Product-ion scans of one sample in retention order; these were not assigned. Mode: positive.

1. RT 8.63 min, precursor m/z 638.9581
{"mz_values": [117.0907,175.1326,303.1473,305.1585,325.1962,330.2553,337.1023,389.2509,447.2921,505.3318,621.4268,635.4338,636.4227,637.4183], "intensity_values": [38.9,29.9,29.5,29.6,71.3,50.2,41.7,54.3,35.0,31.3,29.8,49.6,37.1,100.0]}

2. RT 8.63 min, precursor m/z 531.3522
{"mz_values": [142.1600,362.1907,529.3526,529.4097,531.3542], "intensity_values": [10.2,3.1,5.9,13.8,100.0]}

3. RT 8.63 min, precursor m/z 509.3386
{"mz_values": [240.9196,397.2921,465.3273,466.3372,467.3558,506.4747,507.3504,507.4720,509.3407], "intensity_values": [5.1,5.9,6.6,3.7,6.6,20.8,7.8,7.8,100.0]}

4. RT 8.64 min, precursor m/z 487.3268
{"mz_values": [158.9622,240.9189,261.1136,423.3476,445.3079,485.3654], "intensity_values": [11.3,22.7,13.0,10.8,20.9,100.0]}

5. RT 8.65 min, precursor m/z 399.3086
{"mz_values": [109.1013,379.3254,399.3079], "intensity_values": [13.2,2.8,100.0]}

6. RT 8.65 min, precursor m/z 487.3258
{"mz_values": [445.3086,484.3646,485.3634], "intensity_values": [13.8,10.3,100.0]}

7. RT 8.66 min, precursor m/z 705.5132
{"mz_values": [184.0734,185.0718,226.9532,337.1051,365.1367,366.1393,542.4395,670.4608,670.9606,702.4779,702.5078,703.4888,703.9551,705.5135], "intensity_values": [17.5,1.7,2.6,1.2,20.6,3.2,1.2,1.8,1.3,3.7,5.0,6.9,2.3,100.0]}

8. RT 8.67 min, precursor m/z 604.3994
{"mz_values": [101.0598,261.1121,333.2013,337.1097,365.1340,366.1369,428.2340,529.4144,601.3826,601.4286,601.8813,602.4045,602.4599,604.4000], "intensity_values": [3.8,4.3,2.3,2.1,9.5,1.7,3.1,1.9,3.6,8.5,1.7,2.5,2.4,100.0]}

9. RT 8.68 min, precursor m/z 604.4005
{"mz_values": [101.0585,261.1088,365.1364,366.1346,428.2343,529.4068,601.3721,601.4494,601.8746,602.3304,602.4012,602.4799,602.5376,604.3998], "intensity_values": [2.6,2.7,8.6,2.5,2.6,2.2,2.7,6.4,1.9,1.6,3.9,2.1,1.5,100.0]}

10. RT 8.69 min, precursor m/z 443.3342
{"mz_values": [121.0994,389.1680,441.2463,441.3141,441.3512,443.3350], "intensity_values": [4.0,6.3,5.8,10.6,11.2,100.0]}

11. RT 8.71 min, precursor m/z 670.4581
{"mz_values": [157.1031,175.1327,365.1371,640.4330,640.9357,641.4357,667.3851,667.4448,667.5101,667.8934,668.4039,668.4424,668.5143,670.4578], "intensity_values": [0.6,0.8,0.7,0.9,1.0,0.6,1.7,1.8,2.2,1.1,1.1,1.4,1.4,100.0]}

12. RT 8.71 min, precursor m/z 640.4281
{"mz_values": [305.1588,325.2012,330.2523,337.1064,590.3890,590.8821,604.4016,637.4095,637.4391,637.5244,638.4151,638.5267,638.9139,640.4294], "intensity_values": [1.9,2.8,5.1,3.9,2.2,1.4,1.7,3.8,3.8,8.1,4.6,4.7,1.6,100.0]}

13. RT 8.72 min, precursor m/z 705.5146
{"mz_values": [184.0731,226.9517,365.1357,366.1383,542.4444,670.4582,670.9597,671.4546,702.4432,702.5209,703.4822,703.5143,703.9364,705.5134], "intensity_values": [24.9,3.2,18.6,4.6,2.7,12.6,12.1,2.8,2.8,8.8,7.4,8.6,3.6,100.0]}

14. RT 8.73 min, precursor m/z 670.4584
{"mz_values": [117.0908,389.2562,667.3914,667.5082,667.8895,668.3978,668.4381,668.5148,670.4578], "intensity_values": [0.6,0.7,0.9,0.8,0.7,0.6,0.6,0.8,100.0]}

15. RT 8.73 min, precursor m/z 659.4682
{"mz_values": [117.0914,175.1333,233.1736,305.1536,313.1967,389.2507,447.2945,505.3363,621.4188,626.4133,656.4529,656.9402,657.4922,659.4670], "intensity_values": [44.5,32.7,19.5,19.6,19.6,37.9,43.3,24.4,29.7,22.6,37.1,25.2,100.0,61.1]}

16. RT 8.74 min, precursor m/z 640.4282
{"mz_values": [305.1543,325.1963,330.2515,331.2586,337.1037,590.3846,637.4037,637.4668,637.5174,637.9102,638.3996,638.5242,638.9271,640.4289], "intensity_values": [5.5,7.4,11.3,3.0,5.7,3.8,9.4,6.4,20.7,2.6,6.2,14.9,5.0,100.0]}

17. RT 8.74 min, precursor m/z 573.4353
{"mz_values": [261.1090,262.1169,322.8729,337.1052,338.1075,365.1338,366.1410,460.8124,570.3674,570.4107,571.3627,571.4212,571.8610,573.4342], "intensity_values": [8.3,1.5,1.4,11.7,2.9,4.3,1.6,1.1,1.1,1.6,4.2,5.2,1.1,100.0]}

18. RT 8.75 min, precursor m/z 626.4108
{"mz_values": [115.0769,478.9971,540.0118,541.0111,603.4118,603.9117,604.4109,622.0345,623.0328,623.3543,623.4054,624.0333,624.4110,626.4122], "intensity_values": [2.3,2.4,2.2,4.3,5.1,3.8,1.9,3.4,68.1,2.3,2.8,16.9,2.1,100.0]}

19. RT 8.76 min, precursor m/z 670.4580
{"mz_values": [117.0904,389.2531,447.2961,505.3353,670.4586], "intensity_values": [0.8,0.7,0.5,0.8,100.0]}

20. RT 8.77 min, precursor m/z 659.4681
{"mz_values": [117.0905,175.1329,305.1596,313.1956,331.2123,389.2512,447.2910,505.3345,563.3804,621.4148,626.4158,626.9117,657.4874,659.4747], "intensity_values": [73.7,60.3,22.3,33.1,33.7,71.1,74.0,60.4,42.6,37.2,23.4,28.3,100.0,36.0]}

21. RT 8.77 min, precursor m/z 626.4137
{"mz_values": [337.1043,540.0090,541.0098,559.0236,603.4111,603.9134,604.4142,622.0326,623.0328,623.3698,623.4311,623.8637,624.0399,626.4137], "intensity_values": [1.3,1.4,3.5,2.1,6.9,3.4,1.3,2.3,41.4,1.6,2.8,1.5,9.5,100.0]}

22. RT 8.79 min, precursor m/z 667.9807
{"mz_values": [117.0914,175.1328,186.1252,233.1760,389.2531,447.2950,505.3372,563.3796,621.4236,664.4738,664.5927,665.4225,665.4955,666.4759], "intensity_values": [74.7,100.0,48.0,52.6,92.6,96.0,83.4,43.0,58.2,73.9,60.5,41.7,74.9,46.4]}

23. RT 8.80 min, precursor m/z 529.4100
{"mz_values": [142.1600,527.3909,529.4095], "intensity_values": [3.2,1.9,100.0]}

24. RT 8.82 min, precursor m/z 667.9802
{"mz_values": [117.0930,175.1336,186.1225,331.2097,389.2516,447.2954,505.3385,506.3416,563.3804,621.4252,664.4725,664.5967,665.4615,666.4407], "intensity_values": [60.0,71.8,33.3,54.9,100.0,61.1,59.5,52.6,68.2,39.7,62.1,74.4,64.8,35.2]}

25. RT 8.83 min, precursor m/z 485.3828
{"mz_values": [300.8804,483.3438,485.3828], "intensity_values": [1.2,4.9,100.0]}

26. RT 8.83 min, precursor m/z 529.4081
{"mz_values": [142.1589,526.4233,527.3580,527.3947,529.4090], "intensity_values": [12.6,4.2,7.5,8.1,100.0]}

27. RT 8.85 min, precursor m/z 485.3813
{"mz_values": [240.9193,483.3443,485.3800], "intensity_values": [4.6,14.8,100.0]}

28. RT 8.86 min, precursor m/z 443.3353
{"mz_values": [95.0878,107.0848,109.1015,123.1162,137.1346,149.0945,233.1897,240.9183,287.2328,315.0907,389.1709,440.4991,441.3656,443.3352], "intensity_values": [3.9,2.4,2.4,2.8,3.3,4.3,4.3,2.6,3.8,2.9,5.1,2.5,100.0,70.6]}

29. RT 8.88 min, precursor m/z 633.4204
{"mz_values": [101.0606,158.9632,226.9511,330.2556,511.3994,608.0433,630.4155,630.4716,630.5556,630.8224,630.9177,631.3460,631.4226,633.4188], "intensity_values": [4.1,1.9,8.6,5.2,1.8,2.6,5.9,2.9,2.6,1.7,3.3,35.4,22.1,100.0]}

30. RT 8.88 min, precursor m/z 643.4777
{"mz_values": [305.1566,322.8661,337.1048,390.8587,622.7253,623.0608,623.3999,640.4318,640.9251,641.4418,641.9385,643.4751], "intensity_values": [4.7,3.6,3.9,3.2,9.8,8.8,3.5,12.6,8.3,62.9,37.6,100.0]}

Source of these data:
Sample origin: Homo sapiens
Acquired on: impact
Preparation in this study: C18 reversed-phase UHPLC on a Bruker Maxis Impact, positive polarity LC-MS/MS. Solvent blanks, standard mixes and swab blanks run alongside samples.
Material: Urine
Method: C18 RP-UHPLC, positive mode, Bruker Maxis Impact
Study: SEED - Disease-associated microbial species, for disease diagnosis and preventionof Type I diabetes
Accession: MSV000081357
